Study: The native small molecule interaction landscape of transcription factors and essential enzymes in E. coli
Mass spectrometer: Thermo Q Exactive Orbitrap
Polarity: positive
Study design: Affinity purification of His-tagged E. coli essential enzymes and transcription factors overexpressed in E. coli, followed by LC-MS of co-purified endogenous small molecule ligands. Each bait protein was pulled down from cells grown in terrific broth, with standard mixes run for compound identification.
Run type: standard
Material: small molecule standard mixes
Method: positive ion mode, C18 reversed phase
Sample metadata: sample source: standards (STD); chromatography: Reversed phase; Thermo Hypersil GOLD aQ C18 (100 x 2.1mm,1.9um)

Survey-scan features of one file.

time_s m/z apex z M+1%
31 252.965 7.2e5 1 12
31 174.495 6.7e5 - -
31 167.954 6.3e5 - -
31 259.983 6.3e5 - -
31 170.914 5.2e5 - -
31 197.947 5.0e5 - -
31 199.016 4.9e5 - -
31 319.025 4.7e5 1 29
31 244.936 4.6e5 - -
31 163.043 4.2e5 - -
31 299.959 3.9e5 - -
31 259.050 3.8e5 - -
31 283.116 3.8e5 - -
31 378.060 3.8e5 - -
31 241.973 3.6e5 - -
31 254.980 3.5e5 - -
31 186.928 3.4e5 - -
31 240.965 3.3e5 - -
31 239.958 3.3e5 - -
31 466.950 3.3e5 - -
31 218.013 3.3e5 - -
31 304.047 3.3e5 - -
31 234.980 3.0e5 - -
31 214.950 2.9e5 - -
31 174.951 2.9e5 - -
31 201.017 2.9e5 - -
31 270.967 2.8e5 - -
31 155.991 2.8e5 - -
31 181.915 2.8e5 - -
31 227.957 2.8e5 - -
31 184.995 2.7e5 - -
31 267.963 2.7e5 - -
31 190.946 2.6e5 - -
31 355.895 2.6e5 - -
32 297.963 4.9e6 - -
32 308.091 2.3e6 1 10
32 283.984 1.9e6 1 10
32 231.030 9.5e5 - -
32 210.954 6.2e5 1 21
32 298.962 5.2e5 - -
